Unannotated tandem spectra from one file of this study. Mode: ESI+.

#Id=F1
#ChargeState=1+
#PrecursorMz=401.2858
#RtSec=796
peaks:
Ion at 105.023, int. 103
Ion at 115.077, int. 101
Ion at 125.004, int. 43
Ion at 200.082, int. 129
Ion at 226.095, int. 72
Ion at 300.166, int. 129
Ion at 359.176, int. 113
Ion at 359.194, int. 147
Ion at 401.289, int. 999

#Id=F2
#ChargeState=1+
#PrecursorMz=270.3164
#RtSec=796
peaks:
Ion at 186.224, int. 21
Ion at 186.226, int. 10
Ion at 270.317, int. 219
Ion at 270.319, int. 999

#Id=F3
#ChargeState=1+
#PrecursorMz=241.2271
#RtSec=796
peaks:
Ion at 97.102, int. 273
Ion at 100.114, int. 204
Ion at 198.224, int. 999
Ion at 224.201, int. 121
Ion at 241.229, int. 190

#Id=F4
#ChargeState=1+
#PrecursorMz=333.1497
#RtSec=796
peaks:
Ion at 116.057, int. 35
Ion at 117.982, int. 57
Ion at 130.002, int. 48
Ion at 187.035, int. 45
Ion at 196.983, int. 30
Ion at 290.900, int. 43
Ion at 333.151, int. 422
Ion at 333.154, int. 999

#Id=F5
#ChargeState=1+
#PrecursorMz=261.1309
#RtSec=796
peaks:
Ion at 260.159, int. 44
Ion at 261.131, int. 207
Ion at 261.133, int. 999
Ion at 261.136, int. 148

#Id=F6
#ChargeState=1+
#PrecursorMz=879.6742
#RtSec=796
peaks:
Ion at 98.917, int. 545
Ion at 147.117, int. 502
Ion at 200.241, int. 621
Ion at 215.128, int. 972
Ion at 217.102, int. 378
Ion at 217.107, int. 410
Ion at 217.109, int. 351
Ion at 218.109, int. 545
Ion at 234.195, int. 362
Ion at 254.201, int. 281
Ion at 270.319, int. 999
Ion at 273.096, int. 330
Ion at 273.172, int. 324
Ion at 383.191, int. 394
Ion at 793.609, int. 270
Ion at 877.664, int. 513
Ion at 877.673, int. 470
Ion at 877.678, int. 519
Ion at 877.682, int. 875
Ion at 877.687, int. 524
Ion at 877.692, int. 691
Ion at 879.673, int. 243

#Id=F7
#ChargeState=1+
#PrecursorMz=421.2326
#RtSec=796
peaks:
Ion at 108.082, int. 8
Ion at 146.981, int. 13
Ion at 146.983, int. 32
Ion at 146.985, int. 9
Ion at 198.151, int. 9
Ion at 203.043, int. 16
Ion at 221.060, int. 16
Ion at 321.144, int. 64
Ion at 321.147, int. 140
Ion at 322.151, int. 48
Ion at 421.230, int. 160
Ion at 421.233, int. 999
Ion at 421.237, int. 999

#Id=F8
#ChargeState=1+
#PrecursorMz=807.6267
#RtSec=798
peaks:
Ion at 102.130, int. 193
Ion at 123.117, int. 160
Ion at 130.159, int. 173
Ion at 130.161, int. 198
Ion at 146.120, int. 165
Ion at 148.079, int. 224
Ion at 178.119, int. 162
Ion at 187.150, int. 281
Ion at 200.238, int. 453
Ion at 200.241, int. 569
Ion at 200.243, int. 324
Ion at 200.245, int. 283
Ion at 201.242, int. 136
Ion at 201.246, int. 190
Ion at 271.323, int. 173
Ion at 610.306, int. 211
Ion at 737.572, int. 250
Ion at 774.639, int. 206
Ion at 805.621, int. 155
Ion at 807.627, int. 363
Ion at 807.632, int. 999
Ion at 807.636, int. 616

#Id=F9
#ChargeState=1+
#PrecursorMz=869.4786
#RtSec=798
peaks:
Ion at 107.967, int. 159
Ion at 864.530, int. 153
Ion at 865.524, int. 123
Ion at 867.348, int. 196
Ion at 869.476, int. 640
Ion at 869.490, int. 999

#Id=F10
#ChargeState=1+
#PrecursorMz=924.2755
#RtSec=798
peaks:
Ion at 147.067, int. 217
Ion at 149.051, int. 264
Ion at 150.043, int. 208
Ion at 150.047, int. 233
Ion at 191.003, int. 211
Ion at 223.059, int. 382
Ion at 223.064, int. 211
Ion at 223.069, int. 254
Ion at 371.097, int. 205
Ion at 371.100, int. 214
Ion at 371.103, int. 999
Ion at 372.102, int. 531
Ion at 372.108, int. 382
Ion at 429.093, int. 214
Ion at 445.119, int. 574
Ion at 445.122, int. 729
Ion at 445.126, int. 350
Ion at 447.125, int. 341
Ion at 504.108, int. 214
Ion at 658.081, int. 223
Ion at 924.273, int. 704
Ion at 924.287, int. 332

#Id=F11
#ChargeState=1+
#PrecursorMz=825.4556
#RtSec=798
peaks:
Ion at 133.089, int. 323
Ion at 657.428, int. 222
Ion at 659.517, int. 209
Ion at 691.040, int. 157
Ion at 724.434, int. 205
Ion at 761.396, int. 222
Ion at 822.520, int. 92
Ion at 822.597, int. 170
Ion at 823.422, int. 284
Ion at 823.444, int. 44
Ion at 823.449, int. 48
Ion at 823.490, int. 57
Ion at 825.445, int. 135
Ion at 825.450, int. 999
Ion at 825.454, int. 480
Ion at 825.459, int. 672
Ion at 825.464, int. 851

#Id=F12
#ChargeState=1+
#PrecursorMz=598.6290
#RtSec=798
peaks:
Ion at 598.585, int. 79
Ion at 598.628, int. 422
Ion at 598.631, int. 999
Ion at 598.635, int. 147
Ion at 598.693, int. 8

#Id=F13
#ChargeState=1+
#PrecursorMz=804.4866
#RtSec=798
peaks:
Ion at 99.019, int. 165
Ion at 105.038, int. 252
Ion at 105.067, int. 176
Ion at 105.070, int. 258
Ion at 105.072, int. 999
Ion at 105.074, int. 626
Ion at 106.075, int. 154
Ion at 113.063, int. 162
Ion at 121.066, int. 184
Ion at 121.068, int. 214
Ion at 133.087, int. 145
Ion at 133.089, int. 135
Ion at 147.084, int. 310
Ion at 177.113, int. 233
Ion at 213.150, int. 156
Ion at 225.096, int. 305
Ion at 251.147, int. 209
Ion at 789.470, int. 140
Ion at 804.477, int. 148
Ion at 804.482, int. 491
Ion at 804.486, int. 307
Ion at 804.491, int. 686

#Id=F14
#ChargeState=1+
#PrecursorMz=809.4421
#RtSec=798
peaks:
Ion at 185.076, int. 50
Ion at 200.104, int. 60
Ion at 223.066, int. 42
Ion at 509.209, int. 19
Ion at 565.188, int. 48
Ion at 609.346, int. 11
Ion at 643.103, int. 56
Ion at 671.527, int. 19
Ion at 682.389, int. 34
Ion at 684.352, int. 45
Ion at 763.478, int. 25
Ion at 807.398, int. 12
Ion at 807.416, int. 51
Ion at 809.433, int. 175
Ion at 809.438, int. 161
Ion at 809.442, int. 423
Ion at 809.447, int. 999
Ion at 809.451, int. 662

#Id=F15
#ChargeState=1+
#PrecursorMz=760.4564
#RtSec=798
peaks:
Ion at 105.070, int. 458
Ion at 105.072, int. 999
Ion at 121.066, int. 167
Ion at 129.071, int. 110
Ion at 133.087, int. 134
Ion at 133.089, int. 142
Ion at 136.012, int. 101
Ion at 149.098, int. 151
Ion at 177.117, int. 101
Ion at 329.197, int. 77
Ion at 373.219, int. 103
Ion at 593.311, int. 129
Ion at 672.415, int. 85
Ion at 695.225, int. 86
Ion at 743.421, int. 136
Ion at 743.438, int. 83
Ion at 744.438, int. 85
Ion at 744.442, int. 109
Ion at 758.473, int. 97
Ion at 760.459, int. 97
Ion at 760.463, int. 142
Ion at 760.468, int. 443

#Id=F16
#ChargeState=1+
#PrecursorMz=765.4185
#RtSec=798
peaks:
Ion at 116.009, int. 9
Ion at 450.298, int. 23
Ion at 484.119, int. 38
Ion at 611.685, int. 21
Ion at 625.322, int. 50
Ion at 763.408, int. 30
Ion at 763.456, int. 40
Ion at 765.417, int. 671
Ion at 765.426, int. 999

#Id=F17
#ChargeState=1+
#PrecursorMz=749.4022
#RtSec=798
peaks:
Ion at 107.967, int. 999

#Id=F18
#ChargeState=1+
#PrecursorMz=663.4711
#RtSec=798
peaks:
Ion at 117.091, int. 699
Ion at 133.089, int. 999
Ion at 191.147, int. 357
Ion at 234.198, int. 521
Ion at 596.159, int. 350
Ion at 597.287, int. 371
Ion at 603.439, int. 371
Ion at 661.523, int. 385
Ion at 663.463, int. 706
Ion at 663.467, int. 378
Ion at 663.471, int. 835
Ion at 663.475, int. 899
Ion at 663.479, int. 878

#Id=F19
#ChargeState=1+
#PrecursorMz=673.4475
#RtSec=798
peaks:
Ion at 101.058, int. 131
Ion at 101.061, int. 339
Ion at 103.055, int. 139
Ion at 105.067, int. 149
Ion at 105.072, int. 999
Ion at 105.078, int. 186
Ion at 106.071, int. 118
Ion at 149.100, int. 123
Ion at 207.112, int. 157
Ion at 591.093, int. 116
Ion at 627.343, int. 123
Ion at 640.285, int. 198
Ion at 655.384, int. 151
Ion at 655.396, int. 157
Ion at 671.432, int. 149
Ion at 671.436, int. 168
Ion at 671.584, int. 208
Ion at 673.440, int. 229
Ion at 673.444, int. 505
Ion at 673.448, int. 345
Ion at 673.453, int. 429
Ion at 673.457, int. 601

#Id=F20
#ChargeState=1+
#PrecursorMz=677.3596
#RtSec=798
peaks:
Ion at 98.926, int. 92
Ion at 112.051, int. 61
Ion at 126.067, int. 72
Ion at 127.037, int. 146
Ion at 127.039, int. 88
Ion at 128.954, int. 74
Ion at 188.070, int. 92
Ion at 407.320, int. 67
Ion at 554.331, int. 83
Ion at 594.070, int. 75
Ion at 609.335, int. 78
Ion at 609.339, int. 149
Ion at 609.342, int. 98
Ion at 609.346, int. 191
Ion at 609.350, int. 234
Ion at 609.354, int. 90
Ion at 610.341, int. 85
Ion at 650.514, int. 71
Ion at 675.353, int. 81
Ion at 675.427, int. 65
Ion at 677.362, int. 408
Ion at 677.366, int. 999

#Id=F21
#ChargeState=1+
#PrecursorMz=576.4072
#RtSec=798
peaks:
Ion at 113.062, int. 199
Ion at 121.066, int. 137
Ion at 133.087, int. 303
Ion at 149.024, int. 167
Ion at 149.100, int. 164
Ion at 177.020, int. 229
Ion at 213.197, int. 216
Ion at 244.223, int. 154
Ion at 321.252, int. 179
Ion at 323.260, int. 147
Ion at 328.120, int. 231
Ion at 439.145, int. 164
Ion at 470.262, int. 164
Ion at 510.229, int. 149
Ion at 532.104, int. 219
Ion at 559.388, int. 425
Ion at 559.395, int. 152
Ion at 560.390, int. 375
Ion at 576.401, int. 179
Ion at 576.405, int. 525
Ion at 576.409, int. 999
Ion at 576.412, int. 917

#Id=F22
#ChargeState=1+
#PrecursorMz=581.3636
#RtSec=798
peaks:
Ion at 186.086, int. 132
Ion at 359.215, int. 160
Ion at 497.182, int. 76
Ion at 515.250, int. 104
Ion at 579.349, int. 20
Ion at 579.387, int. 82
Ion at 581.355, int. 342
Ion at 581.359, int. 140
Ion at 581.363, int. 208
Ion at 581.367, int. 867
Ion at 581.370, int. 999

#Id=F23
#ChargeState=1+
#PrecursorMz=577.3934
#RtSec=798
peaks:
Ion at 133.087, int. 81
Ion at 191.107, int. 44
Ion at 277.222, int. 57
Ion at 409.044, int. 33
Ion at 429.299, int. 37
Ion at 447.262, int. 30
Ion at 510.226, int. 34
Ion at 511.140, int. 51
Ion at 559.380, int. 20
Ion at 559.395, int. 41
Ion at 560.386, int. 58
Ion at 575.411, int. 44
Ion at 575.415, int. 21
Ion at 575.419, int. 11
Ion at 577.392, int. 999
Ion at 577.396, int. 499
Ion at 577.399, int. 508

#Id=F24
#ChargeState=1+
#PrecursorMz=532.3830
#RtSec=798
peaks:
Ion at 177.117, int. 258
Ion at 178.088, int. 184
Ion at 233.188, int. 206
Ion at 235.130, int. 144
Ion at 388.256, int. 236
Ion at 403.241, int. 100
Ion at 403.244, int. 177
Ion at 404.260, int. 103
Ion at 448.242, int. 229
Ion at 457.314, int. 199
Ion at 463.277, int. 92
Ion at 515.350, int. 254
Ion at 515.357, int. 225
Ion at 515.361, int. 553
Ion at 515.382, int. 81
Ion at 516.359, int. 358
Ion at 516.366, int. 162
Ion at 517.368, int. 125
Ion at 530.371, int. 218
Ion at 532.378, int. 457
Ion at 532.385, int. 406
Ion at 532.389, int. 999

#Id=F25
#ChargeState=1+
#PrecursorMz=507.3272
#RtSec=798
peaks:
Ion at 98.036, int. 85
Ion at 111.043, int. 130
Ion at 160.085, int. 101
Ion at 171.066, int. 140
Ion at 217.084, int. 100
Ion at 371.170, int. 103
Ion at 418.232, int. 119
Ion at 439.115, int. 92
Ion at 443.300, int. 153
Ion at 505.251, int. 103
Ion at 505.333, int. 75
Ion at 505.390, int. 100
Ion at 507.328, int. 493
Ion at 507.331, int. 999

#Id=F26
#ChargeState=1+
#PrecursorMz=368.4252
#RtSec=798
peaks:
Ion at 368.396, int. 53
Ion at 368.426, int. 999
Ion at 368.429, int. 813
Ion at 368.432, int. 450
Ion at 368.435, int. 149

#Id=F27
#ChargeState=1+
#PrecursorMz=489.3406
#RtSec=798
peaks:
Ion at 130.166, int. 68
Ion at 131.089, int. 50
Ion at 158.144, int. 40
Ion at 320.092, int. 32
Ion at 335.000, int. 9
Ion at 487.358, int. 53
Ion at 489.341, int. 999

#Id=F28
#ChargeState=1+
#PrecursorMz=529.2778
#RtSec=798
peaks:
Ion at 97.049, int. 402
Ion at 366.856, int. 150
Ion at 395.102, int. 105
Ion at 459.137, int. 115
Ion at 529.276, int. 999
Ion at 529.283, int. 527

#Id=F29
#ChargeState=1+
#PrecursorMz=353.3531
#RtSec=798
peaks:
Ion at 100.114, int. 297
Ion at 157.138, int. 230
Ion at 293.314, int. 210
Ion at 336.329, int. 100
Ion at 353.351, int. 338
Ion at 353.354, int. 361
Ion at 353.357, int. 999

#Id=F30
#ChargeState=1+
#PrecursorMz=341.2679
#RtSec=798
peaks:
Ion at 257.092, int. 180
Ion at 341.265, int. 186
Ion at 341.268, int. 226
Ion at 341.271, int. 999

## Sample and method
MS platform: timsTOF fleX
Run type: blank
Method: timsTOF fleX
Project: TIMSCONVERT Raw Data LC-TIMS-MS/MS MALDI-TIMS-qTOF-DD MAALDI-TIMS-qTOF-IMS
